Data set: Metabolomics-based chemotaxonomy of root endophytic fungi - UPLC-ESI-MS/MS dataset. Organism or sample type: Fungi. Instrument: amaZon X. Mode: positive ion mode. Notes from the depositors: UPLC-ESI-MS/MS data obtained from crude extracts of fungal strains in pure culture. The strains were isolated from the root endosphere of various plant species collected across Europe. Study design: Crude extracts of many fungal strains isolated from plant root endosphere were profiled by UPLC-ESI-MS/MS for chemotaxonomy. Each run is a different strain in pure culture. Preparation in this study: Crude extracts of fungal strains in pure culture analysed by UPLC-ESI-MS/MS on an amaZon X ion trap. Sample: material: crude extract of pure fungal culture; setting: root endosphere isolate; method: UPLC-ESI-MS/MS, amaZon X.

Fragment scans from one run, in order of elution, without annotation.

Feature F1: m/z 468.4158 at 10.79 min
311.214:41 312.171:10 328.198:8 368.225:100 369.228:28 449.121:5 451.129:3

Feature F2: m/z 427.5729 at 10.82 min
229.130:8 255.047:7 267.046:10 285.061:12 301.065:16 303.098:47 309.042:9 311.015:10 312.991:7 324.214:12 327.096:7 381.063:16 391.067:12 407.130:51 408.195:38 409.099:100 410.024:19 410.196:10

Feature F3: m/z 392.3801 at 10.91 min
127.928:31 149.115:46 157.897:36 170.970:25 174.074:100 209.022:51 250.047:49 251.031:33 252.052:28 263.036:32 267.093:78 267.979:26 317.053:29 335.230:36 365.178:30 372.116:35 374.963:27 377.132:35

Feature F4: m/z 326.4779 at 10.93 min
156.147:7 184.237:14 186.117:100 187.198:18 283.084:5 291.115:6

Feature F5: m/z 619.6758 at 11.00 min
253.960:20 362.999:20 364.081:38 408.007:37 431.110:21 433.149:19 437.025:100 438.089:25 456.016:19 476.068:18 508.317:18 534.979:17 537.234:28 573.166:21 599.143:39 600.313:47 601.354:39 603.335:43

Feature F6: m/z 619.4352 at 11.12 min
343.960:34 391.084:36 456.154:40 476.879:35 479.187:46 490.214:43 499.183:100 500.228:34 503.260:43 535.195:34 545.240:52 573.257:37 599.258:53 599.464:39 600.188:39 601.339:86 602.113:39 602.402:70

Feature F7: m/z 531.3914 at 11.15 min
264.887:9 272.136:28 273.099:12 279.052:11 411.106:100 412.040:9 418.023:9 419.086:46 420.112:12 451.031:30 451.184:12 472.113:10 509.495:10 511.309:38 512.202:13 512.714:10 513.113:20 514.256:19

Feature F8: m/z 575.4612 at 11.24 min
239.002:5 264.967:6 393.087:5 411.144:10 455.149:100 456.197:23 457.214:6 471.134:6 487.142:4 493.116:8 495.128:26 495.318:4 496.173:4 555.034:4 555.309:5 556.111:5 556.383:6 557.251:12

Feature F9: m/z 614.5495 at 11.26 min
315.107:3 327.019:4 356.168:12 415.037:10 484.277:36 485.241:13 500.291:10 501.294:3 502.290:100 503.268:26 594.262:4 597.372:32 598.353:8

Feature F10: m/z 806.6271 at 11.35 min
265.997:12 284.036:5 384.033:100 385.014:21 386.039:4 401.995:5 545.181:36 546.165:11 645.303:91 646.241:24 647.328:4 786.464:5

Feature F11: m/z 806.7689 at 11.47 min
266.018:14 283.943:6 384.009:100 385.050:25 386.015:5 402.026:7 545.128:42 546.167:11 645.258:88 646.305:16 647.199:5 786.315:5 786.634:6 787.443:4 788.691:3 789.611:3

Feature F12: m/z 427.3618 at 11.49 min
169.993:22 205.063:8 230.053:9 267.060:10 273.106:8 283.102:10 284.980:13 285.976:8 297.104:11 300.991:10 311.995:8 325.074:10 381.123:15 391.165:33 407.174:32 408.061:16 409.152:100 410.130:47

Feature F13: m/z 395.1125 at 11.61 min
223.013:11 251.047:49 253.005:18 265.096:14 267.058:26 269.078:39 271.132:17 291.038:16 293.109:52 307.047:21 311.091:100 312.112:12 325.204:16 335.136:19 375.178:50 376.160:16 377.156:85 378.199:20

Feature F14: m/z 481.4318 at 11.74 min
226.921:14 228.957:5 355.061:100 356.013:16

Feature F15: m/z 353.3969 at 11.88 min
143.896:77 336.992:100

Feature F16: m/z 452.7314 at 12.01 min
172.154:6 184.159:5 310.319:11 312.242:100 313.244:22 435.140:6

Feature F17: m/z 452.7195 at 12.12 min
172.141:6 184.130:6 310.235:10 311.326:4 312.244:100 313.228:18 435.079:4

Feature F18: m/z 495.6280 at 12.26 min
226.889:14 369.043:100 370.125:16 413.049:3 477.092:4

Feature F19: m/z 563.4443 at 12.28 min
180.947:67 194.990:86 224.942:23 238.921:43 252.961:24 271.025:22 272.112:19 273.110:35 315.079:100 331.061:97 332.060:19 401.138:16 445.114:50 458.895:32 459.140:43 491.192:31 501.224:23 544.388:21

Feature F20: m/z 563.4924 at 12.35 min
210.973:16 265.145:100 273.136:26 315.135:28 347.082:34 399.199:20 415.066:15 449.167:20 457.103:25 459.093:17 479.111:62 486.983:16 516.867:16 517.215:48 544.161:20 545.017:15 545.472:16 561.132:18

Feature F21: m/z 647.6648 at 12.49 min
507.166:7 519.112:8 521.220:10 547.182:9 563.067:15 564.115:7 565.308:16 579.307:16 585.279:9 599.214:11 600.375:11 601.402:8 627.346:100 628.346:37 629.322:10 630.404:9 636.444:7 645.539:8

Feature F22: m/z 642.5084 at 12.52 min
298.988:9 309.937:13 310.115:10 415.075:50 419.040:22 477.090:10 531.209:17 559.005:19 560.201:9 561.129:14 597.145:10 605.412:13 622.185:14 622.556:21 623.246:16 624.343:23 625.356:100 626.428:17

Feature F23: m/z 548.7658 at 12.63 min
265.084:5 274.084:8 282.184:31 283.210:7 292.095:100 293.101:15 294.194:9 300.155:50 301.070:9 318.168:22 319.109:4 356.240:18 398.172:21 419.080:9 464.038:5 467.024:9 530.373:22 531.485:11

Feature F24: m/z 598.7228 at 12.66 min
216.003:25 298.091:7 306.069:7 342.080:7 442.141:7 446.191:10 457.182:15 458.245:100 459.220:35 460.251:7 472.254:7 474.203:9 484.362:14 578.550:10 579.320:8 580.356:10 581.226:8 581.456:7

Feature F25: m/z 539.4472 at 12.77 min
151.000:27 180.989:19 194.932:100 224.901:7 226.111:5 238.847:14 254.982:6 289.038:7 291.128:41 292.115:7 307.130:41 308.047:6 308.987:10 333.150:6 421.102:25 435.119:8 437.168:6 470.460:5

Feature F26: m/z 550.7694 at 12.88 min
282.112:6 294.133:100 295.134:23 300.193:20 532.445:10

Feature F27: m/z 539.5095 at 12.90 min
150.965:32 180.946:64 194.889:42 256.147:74 282.125:23 283.145:37 284.114:41 291.129:53 307.098:37 311.198:100 377.084:62 406.923:21 427.210:19 435.086:21 455.139:25 479.267:23 519.350:21 522.194:24

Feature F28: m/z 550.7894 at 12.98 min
282.244:5 294.115:100 295.183:15 300.177:19 532.480:10

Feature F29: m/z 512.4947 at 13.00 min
256.164:100 257.179:13 282.168:8 283.154:4 300.128:23 301.156:4 494.361:6

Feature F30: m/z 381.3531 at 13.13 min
113.048:11 121.080:15 193.991:28 210.834:77 211.066:20 215.991:44 243.147:44 251.178:17 253.178:59 255.208:16 289.178:42 295.024:100 304.201:39 308.022:25 323.209:27 336.366:70 337.273:12 348.209:72

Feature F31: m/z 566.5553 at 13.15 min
254.048:7 263.960:9 294.131:28 341.122:81 342.082:9 358.987:7 387.079:100 388.060:31 395.115:8 396.886:7 414.989:9 417.040:7 471.962:8 484.051:7 488.969:10 507.085:13 532.232:26 533.318:19

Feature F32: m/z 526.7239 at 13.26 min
270.153:100 271.158:17 282.153:8 300.172:19 301.215:3 508.395:8

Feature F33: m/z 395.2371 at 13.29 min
209.033:8 237.096:10 241.083:9 251.076:29 253.056:16 268.057:20 269.085:55 271.052:13 293.083:49 294.124:9 297.113:12 307.073:22 311.091:99 312.056:16 325.083:15 335.107:13 377.153:100 378.120:23

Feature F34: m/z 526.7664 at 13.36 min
270.197:100 271.140:15 282.138:9 300.184:20 508.387:8

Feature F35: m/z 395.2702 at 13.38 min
211.037:12 215.049:10 231.103:8 251.057:44 267.075:14 268.108:19 269.043:40 271.242:7 272.171:10 293.042:25 307.049:14 311.045:87 325.039:16 349.118:8 350.184:7 375.151:18 377.166:100 378.116:23

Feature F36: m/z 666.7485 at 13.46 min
283.169:78 309.132:100 330.891:27 353.060:31 408.944:32 423.137:36 553.227:23 583.245:84 584.381:34 584.938:28 585.203:33 608.351:39 631.462:35 646.488:32 647.314:76 648.282:29 648.706:25 664.452:36

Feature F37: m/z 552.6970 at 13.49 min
208.991:12 283.047:12 294.140:57 296.162:100 297.153:22 298.151:27 300.155:67 355.156:15 417.077:12 423.235:14 453.070:15 468.123:17 471.241:17 472.178:20 533.831:19 534.489:33 535.401:44 536.339:13

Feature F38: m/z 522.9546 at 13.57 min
268.201:4 270.213:63 271.157:16 296.181:3 298.193:100 299.193:22 335.131:4 459.356:4 489.194:3 505.291:5

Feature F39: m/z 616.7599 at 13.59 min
265.145:12 300.157:15 309.183:50 319.068:21 320.130:34 321.064:29 356.075:12 360.172:100 361.211:12 414.991:30 502.322:16 553.122:13 556.178:13 557.378:13 571.207:12 596.462:40 597.398:37 598.430:17

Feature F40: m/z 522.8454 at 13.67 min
220.022:13 270.161:33 282.923:20 298.144:100 298.327:31 299.108:18 325.334:23 395.212:17 439.081:14 440.996:15 442.866:14 455.011:24 461.428:33 476.120:22 478.189:24 500.221:15 503.250:22 505.202:16

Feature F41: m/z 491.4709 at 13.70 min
357.303:15 367.117:20 377.061:69 379.137:100 380.152:18 406.949:24 407.935:25 408.956:19 429.022:20 431.142:18 431.465:13 432.240:12 445.051:10 453.273:14 471.460:18 472.273:19 474.197:21 475.120:13

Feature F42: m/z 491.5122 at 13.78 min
180.927:23 208.001:35 240.928:19 264.117:23 266.928:28 307.866:42 311.147:29 377.105:43 378.959:41 379.283:62 407.022:24 409.021:17 421.084:18 430.085:24 433.267:100 433.898:26 435.087:31 436.084:97

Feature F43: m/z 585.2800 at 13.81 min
300.161:54 361.110:33 365.147:30 368.997:33 371.069:100 469.091:29 471.991:23 479.232:39 501.134:28 502.014:28 503.135:27 504.169:43 507.300:62 523.119:51 525.202:63 541.457:31 567.045:28 567.450:51

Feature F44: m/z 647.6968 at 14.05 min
262.997:21 284.924:11 285.878:8 286.839:8 389.149:7 418.965:100 419.951:15 513.209:94 514.118:24 514.332:8 519.153:11 535.740:8 562.179:8 587.332:12 610.491:9 627.275:8 629.393:16 645.488:59

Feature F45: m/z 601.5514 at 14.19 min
264.921:31 333.019:31 348.917:32 415.098:100 416.138:26 443.055:30 469.366:30 475.108:53 493.272:25 519.075:50 541.165:39 557.364:40 558.397:39 581.340:30 582.294:88 582.505:71 583.413:88 585.541:45

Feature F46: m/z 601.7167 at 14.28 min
230.022:54 286.959:50 300.147:43 377.214:49 414.968:62 487.199:67 489.275:48 503.397:41 517.857:63 532.503:68 540.369:56 545.369:56 546.329:41 564.287:65 581.336:43 582.524:67 583.245:43 599.574:100

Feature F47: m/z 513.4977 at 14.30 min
227.836:54 283.067:76 326.927:65 371.068:43 386.781:86 422.275:43 431.028:43 431.245:38 431.843:35 436.194:36 451.415:100 454.059:68 454.777:57 466.053:37 469.152:39 495.022:57 496.295:36 511.211:41

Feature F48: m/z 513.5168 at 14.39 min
227.950:63 256.178:29 270.834:39 304.937:32 327.047:79 386.150:47 412.178:32 428.901:44 430.891:100 450.766:31 451.482:32 451.869:38 482.147:34 494.391:42 495.229:81 496.297:46 497.941:57 498.682:36

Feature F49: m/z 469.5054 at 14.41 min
132.990:41 223.865:61 246.897:37 270.983:58 312.366:40 333.116:42 393.116:57 407.116:37 419.271:35 422.178:56 424.218:81 438.095:48 440.079:39 450.221:43 450.934:100 451.491:68 452.124:49 453.237:54

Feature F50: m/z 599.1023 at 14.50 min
261.990:37 284.053:32 320.084:44 335.056:60 343.040:87 371.147:49 414.955:36 429.991:65 445.206:100 455.199:44 461.112:84 462.053:36 483.084:49 500.178:37 516.116:39 517.085:58 571.272:73 580.074:46

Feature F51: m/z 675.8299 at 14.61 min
284.975:31 330.022:5 334.992:7 389.025:84 389.942:18 418.970:100 420.042:27 509.178:4 524.328:5 541.193:91 542.212:24 543.223:5 591.224:6 591.463:9 607.116:5 657.363:43 658.436:20 659.397:6

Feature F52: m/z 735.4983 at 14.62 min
385.094:18 386.110:5 475.163:7 501.175:82 502.209:27 517.260:8 519.232:63 519.924:7 520.175:12 534.183:5 652.549:6 652.960:18 653.376:100 654.397:53 655.565:7 712.118:5 731.538:12 732.582:6

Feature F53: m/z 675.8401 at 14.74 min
335.016:47 336.078:32 375.098:33 388.970:43 419.012:46 489.085:41 501.197:30 503.291:30 536.278:31 541.161:52 541.364:45 542.186:57 545.303:47 593.307:35 605.050:41 607.185:100 629.354:34 673.533:85

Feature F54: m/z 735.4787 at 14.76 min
327.866:14 386.117:20 386.339:15 435.041:65 436.171:20 449.202:14 453.195:14 475.203:75 503.211:25 505.188:19 557.491:14 620.248:17 653.484:43 654.370:100 655.251:22 675.537:21 704.772:20 733.553:22

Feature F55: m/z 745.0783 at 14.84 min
607.322:10 608.309:5 663.439:100 664.403:34 665.244:4 665.458:9 675.434:19 676.438:14

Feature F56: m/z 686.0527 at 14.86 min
269.991:36 287.053:77 365.065:31 429.266:57 491.242:76 515.251:70 557.398:46 572.366:60 640.278:43 641.240:37 653.005:57 653.351:100 654.584:52 666.820:48 667.644:47 683.244:67 683.621:31 684.272:83

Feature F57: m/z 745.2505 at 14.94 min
607.288:16 608.387:8 662.967:4 663.395:100 663.994:4 664.479:46 665.395:11

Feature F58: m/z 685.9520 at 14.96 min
319.116:26 356.272:32 410.303:31 428.296:100 429.245:33 446.146:15 522.119:15 554.521:18 582.440:33 584.366:25 597.303:19 601.209:27 605.209:39 665.384:29 666.639:81 667.678:56 679.803:15 683.385:22

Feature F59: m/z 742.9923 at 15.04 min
607.377:28 608.305:13 663.428:100 664.345:32

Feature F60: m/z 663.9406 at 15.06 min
495.161:28 496.146:15 551.260:87 552.238:33 607.350:100 608.291:29

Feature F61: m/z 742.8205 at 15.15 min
551.364:3 607.339:27 608.287:10 663.414:100 664.387:29

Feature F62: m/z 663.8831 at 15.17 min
495.133:38 496.155:20 551.197:97 552.230:34 607.340:100 608.387:46

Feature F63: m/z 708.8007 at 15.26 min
551.220:4 552.262:6 607.322:52 608.362:17 641.431:3 663.418:100 664.407:43

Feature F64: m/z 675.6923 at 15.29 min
338.972:40 391.141:30 393.059:28 418.984:33 503.260:40 517.219:48 519.272:51 541.280:100 556.202:36 593.356:88 594.329:78 599.387:66 615.340:34 617.341:45 630.459:55 655.581:29 656.388:78 673.466:59

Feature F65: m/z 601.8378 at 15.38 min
203.084:4 292.928:5 317.951:6 348.990:100 349.992:10 371.367:4 415.143:7 459.191:19 460.111:7 519.478:4 522.294:8 541.301:6 545.323:5 546.168:10 559.241:4 584.421:6 599.147:4 599.423:25

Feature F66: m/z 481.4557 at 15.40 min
226.865:9 272.164:6 283.017:6 325.024:15 325.241:8 326.196:6 355.077:100 356.020:20 356.158:6 399.208:4

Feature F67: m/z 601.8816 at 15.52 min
220.904:13 247.147:10 290.116:10 305.022:12 349.016:100 349.954:29 352.919:21 371.149:10 417.022:12 459.327:10 471.022:16 531.240:12 540.513:23 545.345:30 547.397:8 560.274:12 599.417:22 600.253:28

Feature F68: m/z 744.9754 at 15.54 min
409.084:5 429.929:5 445.085:6 463.105:6 464.240:5 487.024:6 574.559:9 603.460:5 607.165:11 608.347:5 641.330:12 657.475:37 658.528:16 663.411:100 664.410:56 664.968:11 665.334:5 742.650:15

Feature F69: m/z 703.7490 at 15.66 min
268.928:27 287.084:38 356.991:37 388.940:100 389.916:65 418.887:27 529.240:62 565.092:46 569.322:81 569.601:44 570.253:28 622.022:45 674.335:26 686.361:36 687.454:26 696.147:53 701.369:73 701.545:51

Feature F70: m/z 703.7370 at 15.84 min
262.896:13 419.008:62 419.972:17 427.171:12 447.074:31 493.125:14 516.210:12 555.370:12 569.255:100 570.242:12 573.395:16 621.339:53 622.445:45 635.233:14 673.647:12 684.584:12 701.326:12 701.504:14

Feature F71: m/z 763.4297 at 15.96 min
561.147:4 562.279:3 681.445:100 682.420:53 683.428:14

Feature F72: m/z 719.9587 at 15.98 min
232.990:31 437.274:100 533.155:33 545.303:34 588.271:39 589.490:45 599.434:34 634.990:31 637.116:31 637.360:37 640.303:40 644.491:45 672.649:46 673.617:36 674.027:62 674.590:31 678.459:39 716.960:50

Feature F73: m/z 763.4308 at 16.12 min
236.059:26 438.326:8 480.118:60 481.215:14 481.399:9 482.258:100 483.289:47 498.268:38 500.244:66 501.213:17 501.388:18 562.092:12 619.898:12 681.546:17 682.371:100 683.402:24 715.460:7 745.605:13

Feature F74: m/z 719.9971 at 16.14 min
269.147:17 281.130:23 357.990:32 378.974:17 437.187:31 473.178:20 556.184:19 579.553:27 589.365:29 620.283:27 628.454:23 629.272:23 635.302:16 636.415:21 637.345:100 672.212:17 681.085:25 702.472:24
